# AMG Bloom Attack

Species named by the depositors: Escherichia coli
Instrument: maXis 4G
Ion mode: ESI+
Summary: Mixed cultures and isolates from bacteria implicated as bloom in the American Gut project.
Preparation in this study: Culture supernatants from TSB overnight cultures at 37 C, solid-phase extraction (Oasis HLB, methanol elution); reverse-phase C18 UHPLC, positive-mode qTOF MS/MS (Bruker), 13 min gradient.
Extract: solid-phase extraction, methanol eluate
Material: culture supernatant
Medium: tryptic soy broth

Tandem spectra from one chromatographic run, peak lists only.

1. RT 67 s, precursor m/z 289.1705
# > 50 %
142.1209, 136.0741, 84.0795
# 10–50 %
282.1812, 281.1974, 279.1337, 183.1484, 182.0806, 181.1326, 129.1006

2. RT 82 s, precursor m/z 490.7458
# > 50 %
360.6872
# 10–50 %
361.1887, 116.0690
# ≤ 10 %
488.2504, 361.6906, 341.1810, 245.1280, 244.1287, 129.1008, 110.0702

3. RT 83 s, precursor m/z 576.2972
# > 50 %
318.1643, 314.1708
# 10–50 %
576.2948, 428.2137, 331.1617, 318.6667, 261.1226, 245.1291, 217.1303, 120.0793

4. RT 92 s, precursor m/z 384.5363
# > 50 %
363.1762, 110.0705
# 10–50 %
315.1508, 266.1235, 259.1327, 217.1176, 183.1473, 155.0899, 101.0697, 84.0435

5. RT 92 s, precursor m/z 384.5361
# > 50 %
363.1773, 266.1241, 110.0696
# 10–50 %
315.1533, 286.1743, 217.1199, 197.1275, 155.0907, 101.0683, 84.0422

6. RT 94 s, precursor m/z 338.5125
# > 50 %
244.1627, 110.0701
# 10–50 %
240.1270, 226.1259, 147.1098, 130.0839, 129.0997, 120.0801, 86.0940, 84.0794

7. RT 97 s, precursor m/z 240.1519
# > 50 %
110.0700, 86.0948
# 10–50 %
235.1178, 234.1258, 223.1517, 167.0577, 166.0606, 156.0749, 145.0817, 144.0793

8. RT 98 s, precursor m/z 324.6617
# > 50 %
302.1500, 185.1643, 116.0688, 86.0945
# 10–50 %
213.1590, 211.1427, 188.0722, 159.0917, 138.0529, 84.0786

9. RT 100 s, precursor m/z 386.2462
# > 50 %
286.1754
# 10–50 %
363.1766, 315.1521, 266.1238, 217.1174, 211.1434, 197.1275, 183.1483, 110.0696, 86.0944

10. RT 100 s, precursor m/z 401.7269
# > 50 %
244.1294
# 10–50 %
339.1823, 338.8469, 299.2079, 245.1309, 227.1018, 147.0755, 136.0739, 129.1017, 84.0797

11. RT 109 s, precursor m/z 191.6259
# > 50 %
110.0703, 86.0942
# 10–50 %
166.0604, 156.0757, 111.0739
# ≤ 10 %
162.0547, 145.0771, 139.0451, 138.0663, 122.0728

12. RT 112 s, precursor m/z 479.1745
# > 50 %
251.0826
# 10–50 %
270.1444, 252.0846
# ≤ 10 %
338.8433, 253.0787, 229.1009, 173.0918, 156.0762, 110.0697, 86.0954

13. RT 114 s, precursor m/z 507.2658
# > 50 %
507.2657
# 10–50 %
244.1656, 129.1014, 110.0704
# ≤ 10 %
420.2128, 266.1604, 245.1666, 226.1565, 147.1121, 84.0792

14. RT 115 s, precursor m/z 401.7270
# > 50 %
244.1291
# 10–50 %
339.1808, 338.8475, 299.2086, 245.1308, 227.1027, 147.0754, 136.0744, 129.1007, 84.0795

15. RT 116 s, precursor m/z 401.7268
# > 50 %
244.1292
# 10–50 %
339.1804, 338.8477, 299.2085, 245.1322, 227.1026, 147.0753, 136.0749, 129.1011, 84.0793

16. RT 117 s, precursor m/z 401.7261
# > 50 %
244.1282
# 10–50 %
338.8474, 299.2078, 245.1296, 227.1028, 147.0759, 136.0748, 130.0483, 129.1008, 84.0791

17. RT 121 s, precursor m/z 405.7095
# > 50 %
136.0740
# 10–50 %
323.1906, 244.1287, 181.0963, 147.0761, 147.0419, 129.1001, 119.0472, 86.0944, 84.0788

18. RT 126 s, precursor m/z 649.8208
# > 50 %
649.8201, 314.1714
# 10–50 %
541.7635, 493.2400, 413.1614, 315.1743, 285.1014, 235.1193, 221.1036, 217.1179

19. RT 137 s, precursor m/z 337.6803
# > 50 %
244.1300, 143.1176
# 10–50 %
261.1251, 233.1285, 227.1034, 171.1124, 147.0760, 136.0752, 130.0491
# ≤ 10 %
245.1322

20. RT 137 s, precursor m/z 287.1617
# > 50 %
214.1296, 116.0698
# 10–50 %
186.1336, 169.1078, 142.0973, 120.0798, 112.0862
# ≤ 10 %
197.1048, 156.0941, 127.0860

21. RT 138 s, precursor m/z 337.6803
# > 50 %
244.1295, 143.1175
# 10–50 %
261.1233, 245.1330, 233.1285, 227.1039, 171.1129, 147.0761, 130.0493
# ≤ 10 %
136.0747

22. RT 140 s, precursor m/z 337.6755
# > 50 %
244.1257, 143.1150
# 10–50 %
233.1252, 229.1501, 171.1099, 147.0732, 129.1002, 120.0772, 86.0944, 84.0788

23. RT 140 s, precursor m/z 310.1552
# > 50 %
244.1559, 104.0476
# 10–50 %
245.1545, 245.1204, 226.1459, 217.1250, 147.1065, 120.0748, 84.0762
# ≤ 10 %
129.0968

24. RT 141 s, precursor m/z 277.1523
# > 50 %
244.1131, 211.1292, 130.0405, 86.0895
# 10–50 %
227.0884, 183.1375, 169.1218, 147.0662, 136.0662, 84.0374

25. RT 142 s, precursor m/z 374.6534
# > 50 %
244.1425, 167.0651
# 10–50 %
233.0728, 217.1129, 185.0741, 147.0981, 120.0686, 104.0419, 84.0717, 84.0352

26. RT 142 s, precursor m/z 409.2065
# > 50 %
215.1183, 195.0938, 139.1090
# 10–50 %
298.1478, 197.1092, 167.1015, 153.0874, 83.0515
# ≤ 10 %
196.0963, 169.1176

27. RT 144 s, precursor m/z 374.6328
# > 50 %
244.1293, 167.0558
# 10–50 %
245.1128, 233.0606, 217.1005, 185.0634, 147.0907, 120.0622, 116.0520, 104.0360

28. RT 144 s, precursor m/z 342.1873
# > 50 %
229.1202
# 10–50 %
342.1872, 230.1233, 211.1126, 183.1209, 86.0822
# ≤ 10 %
212.1131, 132.0813, 116.0522, 98.0440

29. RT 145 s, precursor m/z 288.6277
# > 50 %
116.0489, 110.0506
# 10–50 %
251.1056, 223.1155, 178.1016, 86.0799
# ≤ 10 %
252.1073, 224.1179, 117.0520, 111.0529

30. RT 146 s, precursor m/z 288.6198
# > 50 %
116.0455, 110.0475
# 10–50 %
251.0982, 223.1089, 178.0968, 86.0775
# ≤ 10 %
252.1019, 224.1117, 161.0761, 111.0500

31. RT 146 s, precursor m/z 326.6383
# > 50 %
244.0791
# 10–50 %
310.1486, 227.0561, 213.1156, 197.0878, 185.1265, 169.0984, 147.0456, 130.0219, 86.0774

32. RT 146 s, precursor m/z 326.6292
# > 50 %
244.0724
# 10–50 %
310.1398, 227.0495, 213.1099, 197.0820, 185.1212, 169.0936, 147.0415, 130.0184, 86.0752

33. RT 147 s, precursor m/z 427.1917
# > 50 %
215.0889
# 10–50 %
272.0969, 195.0669, 128.0761
# ≤ 10 %
216.0914, 213.0730, 185.1218, 167.0780, 155.0443, 86.0751

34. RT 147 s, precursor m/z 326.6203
# > 50 %
244.0651, 128.0724
# 10–50 %
310.1300, 213.1043, 197.0763, 185.1163, 169.0892, 147.0375, 130.0153, 86.0725

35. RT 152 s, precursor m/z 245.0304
# > 50 %
245.0301
# 10–50 %
217.0466, 154.0113, 120.0317
# ≤ 10 %
172.0432, 155.0137, 153.0037, 125.0192, 121.0357, 98.0190

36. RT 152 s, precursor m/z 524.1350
# > 50 %
312.0672, 197.0493, 169.0653
# 10–50 %
409.1168, 313.0694, 310.0883, 213.0741, 185.0903, 116.0232, 86.0606

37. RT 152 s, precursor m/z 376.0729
# > 50 %
229.0630
# 10–50 %
376.0722, 245.0303, 230.0652, 217.0465, 120.0317
# ≤ 10 %
218.0496, 185.0897, 121.0335, 86.0608

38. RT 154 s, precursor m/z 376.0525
# > 50 %
229.0505
# 10–50 %
376.0534, 245.0164, 217.0344, 120.0254
# ≤ 10 %
230.0531, 213.0627, 185.0796, 110.0201, 86.0562

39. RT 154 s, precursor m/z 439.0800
# > 50 %
439.0800, 324.0719, 211.0421
# 10–50 %
326.0502, 325.0737, 229.0441, 212.0447, 183.0602, 116.0134, 86.0536

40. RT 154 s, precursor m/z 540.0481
# > 50 %
215.0351, 200.0421
# 10–50 %
228.0245, 216.0363, 183.0608, 155.0420, 86.0537
# ≤ 10 %
316.0343, 211.0409, 141.0329

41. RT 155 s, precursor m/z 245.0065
# > 50 %
245.0065, 120.0201
# 10–50 %
153.9963, 98.0104
# ≤ 10 %
217.0255, 172.0259, 154.9989, 152.9891, 121.0230, 103.0005

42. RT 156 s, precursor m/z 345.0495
# > 50 %
251.0247, 229.0405, 223.0440, 110.0154
# 10–50 %
252.0280, 178.0445, 116.0117, 86.0523
# ≤ 10 %
230.0439, 165.9782

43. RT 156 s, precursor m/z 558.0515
# > 50 %
360.0128
# 10–50 %
361.0153, 263.0083
# ≤ 10 %
362.0168, 296.0495, 264.0110, 199.0441, 171.0639, 125.9914, 98.0096

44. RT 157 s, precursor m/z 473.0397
# > 50 %
229.0401
# 10–50 %
245.0057, 230.0422, 217.0249
# ≤ 10 %
473.0407, 376.0352, 218.0274, 183.0580, 120.0193, 86.0526

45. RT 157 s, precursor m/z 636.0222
# > 50 %
375.9994, 260.9930
# 10–50 %
521.0175, 377.0018, 358.0331, 278.9945, 233.0120, 136.0061, 120.0197, 116.0109

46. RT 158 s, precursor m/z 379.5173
# > 50 %
344.0102, 245.0049, 226.9874, 217.0242, 171.0261, 143.0450, 118.0259
# 10–50 %
268.0319, 120.0186, 102.0027

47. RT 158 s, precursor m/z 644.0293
# > 50 %
530.0309, 344.0086, 229.0395
# 10–50 %
588.0065, 531.0332, 226.9886, 217.0239, 199.0069, 155.0026, 127.0217

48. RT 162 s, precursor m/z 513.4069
# > 50 %
245.1708
# 10–50 %
455.3709, 342.2608, 246.1750, 227.1565, 217.1836, 199.1907, 171.1887, 120.1075
# ≤ 10 %
84.0627

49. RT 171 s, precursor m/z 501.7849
# > 50 %
229.1534, 185.1632, 136.0737
# 10–50 %
399.2015, 383.2283, 245.1271, 217.1326, 213.1579, 120.0784, 86.0947

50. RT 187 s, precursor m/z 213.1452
# > 50 %
213.1456
# ≤ 10 %
211.1375, 192.1111, 184.1628, 168.1437, 140.0343, 98.0553, 87.0951, 86.0966, 83.0821

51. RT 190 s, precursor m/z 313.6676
# > 50 %
301.1288, 273.1331, 206.0547, 178.0594, 116.0689
# 10–50 %
274.1383, 86.0945
# ≤ 10 %
302.1295, 188.0438, 160.0490

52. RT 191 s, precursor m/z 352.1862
# > 50 %
352.1875, 235.1075
# 10–50 %
236.1099, 179.1171
# ≤ 10 %
307.2026, 194.1186, 180.1151, 137.1072, 123.0536, 84.0429

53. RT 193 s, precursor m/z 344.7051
# > 50 %
249.1590, 221.1639
# 10–50 %
244.1263, 227.1017, 222.1691, 209.1474, 193.1638, 153.1021, 147.0754, 130.0459

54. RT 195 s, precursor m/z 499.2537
# > 50 %
343.1655, 315.1716, 229.1544, 180.1019
# 10–50 %
344.1705, 244.1342, 216.1386, 209.1276, 165.0665, 116.0674

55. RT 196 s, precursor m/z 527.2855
# > 50 %
299.1390, 200.0697
# 10–50 %
271.1449, 229.1543, 201.0731, 172.0754
# ≤ 10 %
301.1434, 300.1414, 272.1457, 230.1556

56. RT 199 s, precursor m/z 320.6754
# > 50 %
220.0661, 192.0744, 116.0681
# 10–50 %
315.1418, 288.1510, 287.1433, 218.0803, 193.1075, 132.0482, 86.0939

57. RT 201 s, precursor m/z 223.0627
# > 50 %
223.0605, 209.0107
# 10–50 %
210.0145, 208.0346, 207.0323, 190.9909, 180.9799, 176.9832, 153.1315, 84.0828

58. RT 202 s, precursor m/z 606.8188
# > 50 %
230.1132, 136.0742
# 10–50 %
365.2178, 344.1844, 337.2251, 245.1231, 217.1345, 155.0803, 154.1223
# ≤ 10 %
583.3284

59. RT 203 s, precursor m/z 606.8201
# > 50 %
230.1139, 136.0745
# 10–50 %
583.3276, 365.2166, 344.1846, 337.2248, 227.1013, 217.1345, 183.1495, 155.0807

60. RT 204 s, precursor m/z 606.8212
# > 50 %
230.1144
# 10–50 %
583.3168, 365.2212, 344.1873, 337.2256, 217.1317, 155.0829, 154.1227, 136.0746, 86.0935

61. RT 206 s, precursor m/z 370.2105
# > 50 %
301.1292, 273.1346, 229.1552
# 10–50 %
302.1323, 274.1383, 211.1427, 206.0550, 183.1473, 178.0603, 86.0954

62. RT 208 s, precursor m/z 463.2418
# > 50 %
299.1415, 229.1543, 193.0959, 120.0786, 86.0944
# 10–50 %
399.2083, 300.1382, 230.1628, 155.0759, 148.0753

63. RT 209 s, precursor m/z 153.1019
# > 50 %
153.0981
# 10–50 %
135.0890, 123.0881, 97.9889
# ≤ 10 %
131.9925, 127.1113, 116.9636, 112.0378, 111.0550, 107.0576

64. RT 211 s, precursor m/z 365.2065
# > 50 %
365.2094
# 10–50 %
363.1693, 319.1998, 252.1210, 178.1193
# ≤ 10 %
363.6505, 337.2062, 223.1050, 166.0798, 148.0731

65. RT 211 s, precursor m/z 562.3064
# > 50 %
431.1717, 344.1816, 295.1646, 257.1066, 245.1064, 227.1017, 120.0800
# 10–50 %
539.2907, 432.1775, 118.0843

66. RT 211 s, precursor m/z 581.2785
# > 50 %
581.2746
# 10–50 %
532.2402, 531.7461, 345.1736
# ≤ 10 %
579.2435, 572.7505, 532.7510, 245.1113, 226.0492, 86.0958

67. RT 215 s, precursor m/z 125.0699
# > 50 %
125.0683
# 10–50 %
97.0807, 84.9711, 84.9559
# ≤ 10 %
122.1369, 116.9691, 102.9481

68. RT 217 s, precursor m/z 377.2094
# > 50 %
229.1530, 166.0842, 148.0748, 120.0772
# 10–50 %
364.6603, 315.1418, 287.1522, 242.0800, 230.1572, 184.1318

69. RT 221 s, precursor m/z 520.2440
# > 50 %
520.2457, 463.7038
# 10–50 %
464.2044
# ≤ 10 %
304.1115, 273.1173, 249.1592, 244.1303, 136.0740, 120.0529, 86.0932

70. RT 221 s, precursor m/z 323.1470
# > 50 %
323.1471
# 10–50 %
276.1382
# ≤ 10 %
321.2339, 278.1321, 251.1263, 240.0737, 183.0977, 136.9311, 129.0694, 121.0773

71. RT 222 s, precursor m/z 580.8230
# > 50 %
235.1434
# 10–50 %
531.0657, 455.2656, 344.1806, 342.1798, 247.1271, 236.1474, 207.1530, 179.1549
# ≤ 10 %
578.3550

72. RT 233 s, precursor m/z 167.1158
# > 50 %
167.1167, 84.9568
# 10–50 %
149.1013, 140.1249, 139.0829, 128.0294, 120.0883, 97.9871
# ≤ 10 %
163.0415, 102.9665

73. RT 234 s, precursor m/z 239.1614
# > 50 %
239.1597
# 10–50 %
223.0545, 210.7870, 196.1055, 194.1180, 144.0731, 129.0675, 126.0510, 112.0292, 85.0647

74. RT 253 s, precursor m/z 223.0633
# > 50 %
223.0625
# 10–50 %
207.1811, 192.0046, 189.1012, 180.9429, 162.9689, 159.9718, 150.9307, 144.0813, 144.0680

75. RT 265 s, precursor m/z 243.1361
# > 50 %
243.1375
# 10–50 %
220.0301, 216.9756, 213.8424, 210.0528, 208.0655, 197.0132, 170.0513, 154.0709, 153.0627

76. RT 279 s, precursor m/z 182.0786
# > 50 %
182.0807
# 10–50 %
155.1143, 140.0721
# ≤ 10 %
166.9855, 164.0853, 161.1129, 161.0926, 135.0910, 122.0865, 110.0716

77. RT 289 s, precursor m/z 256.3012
# > 50 %
256.2974
# 10–50 %
197.1204, 110.0684
# ≤ 10 %
233.9356, 195.1176, 166.9979, 150.0635, 140.0924, 127.1260, 121.0788

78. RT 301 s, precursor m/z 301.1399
# > 50 %
301.1441
# 10–50 %
299.2339, 299.0930, 266.1466, 258.2590, 249.0905, 245.0723, 116.0682, 107.0849, 85.0971

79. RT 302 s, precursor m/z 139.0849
# > 50 %
139.0851
# 10–50 %
121.0747, 109.0743
# ≤ 10 %
129.0222, 124.0636, 115.9695, 112.0753, 108.0721, 96.0643

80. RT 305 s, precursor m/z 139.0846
# > 50 %
139.0847, 121.0754
# 10–50 %
109.0716
# ≤ 10 %
119.0586, 113.0568, 111.0760

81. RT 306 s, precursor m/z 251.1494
# > 50 %
251.1462
# 10–50 %
224.1584, 223.1590, 211.1409, 137.1367, 129.0651, 111.0743, 110.0727, 109.1055, 86.0941

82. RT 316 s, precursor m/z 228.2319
# > 50 %
228.2305
# 10–50 %
182.1031, 181.0956, 163.9689, 163.9397
# ≤ 10 %
211.1431, 211.1160, 181.9813, 154.0699, 153.1015

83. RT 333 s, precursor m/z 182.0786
# > 50 %
182.0787
# 10–50 %
164.0697, 160.0452, 159.9602, 155.1168, 153.1073, 138.0498, 128.1294, 123.0912, 98.0566

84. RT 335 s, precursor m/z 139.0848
# > 50 %
139.0861
# 10–50 %
121.0771
# ≤ 10 %
128.9534, 122.0792, 122.0597, 121.9566, 120.0448, 110.0836, 109.0747, 80.9467

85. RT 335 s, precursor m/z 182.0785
# > 50 %
182.0808
# 10–50 %
169.0579, 140.0782, 139.0996, 137.1060, 127.1260, 125.0705, 83.0485
# ≤ 10 %
156.0967, 108.0818

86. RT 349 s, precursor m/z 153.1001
# > 50 %
153.1007
# 10–50 %
135.0902, 122.0819, 82.0397
# ≤ 10 %
123.0967, 123.0840, 111.0946, 110.9755, 102.9452, 97.0655

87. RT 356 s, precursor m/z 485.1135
# > 50 %
485.1119
# ≤ 10 %
299.0704, 275.0596, 230.0116, 226.0419, 217.1244, 215.1365, 141.1031, 125.0959, 115.9651

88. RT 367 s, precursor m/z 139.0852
# > 50 %
139.0844
# 10–50 %
121.0259, 111.0906, 109.0359
# ≤ 10 %
122.0646, 116.9717, 114.8978, 109.0722, 108.0692, 105.0403

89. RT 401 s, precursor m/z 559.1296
# > 50 %
559.1313
# ≤ 10 %
373.1021, 371.1023, 358.0782, 299.0723, 227.0346, 226.0453, 225.0648, 225.0407, 223.0625

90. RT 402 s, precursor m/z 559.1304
# > 50 %
559.1298
# ≤ 10 %
373.0954, 357.0684, 340.6902, 301.2109, 301.0565, 287.0170, 227.0396, 225.0586, 223.0604

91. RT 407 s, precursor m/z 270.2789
# > 50 %
270.2778
# 10–50 %
211.1444
# ≤ 10 %
254.2502, 240.2237, 228.2233, 211.2629, 178.0971, 85.0657, 84.0444, 80.9442

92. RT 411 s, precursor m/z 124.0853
# > 50 %
124.0835
# 10–50 %
115.9644, 106.0698, 83.0591

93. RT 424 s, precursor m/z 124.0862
# > 50 %
124.0840
# 10–50 %
83.0602
# ≤ 10 %
108.0511

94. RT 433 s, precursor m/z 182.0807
# > 50 %
182.0785
# 10–50 %
177.9484, 164.1165, 164.0687, 155.1205, 153.1345, 138.0714, 137.9876, 122.0738
# ≤ 10 %
97.0989

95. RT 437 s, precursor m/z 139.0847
# > 50 %
139.0872
# 10–50 %
121.0719, 110.0615, 108.0752, 79.0193
# ≤ 10 %
118.0432, 117.9713, 109.9460

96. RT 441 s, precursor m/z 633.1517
# > 50 %
633.1478
# ≤ 10 %
373.1070, 357.0692, 356.0692, 301.0532, 299.0672, 286.0067, 225.0407, 224.0582, 223.0603

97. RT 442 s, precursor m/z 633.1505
# > 50 %
633.1497
# 10–50 %
373.0960
# ≤ 10 %
372.1098, 356.0753, 355.0684, 301.0590, 299.0576, 287.0049, 283.0497, 223.0664

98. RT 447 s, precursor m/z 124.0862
# > 50 %
124.0860
# 10–50 %
123.0890
# ≤ 10 %
124.0383, 123.0432

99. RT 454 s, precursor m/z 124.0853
# > 50 %
124.0852
# 10–50 %
83.0584
# ≤ 10 %
79.0506

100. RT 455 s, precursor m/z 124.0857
# > 50 %
124.0841
# ≤ 10 %
115.9631, 112.0340
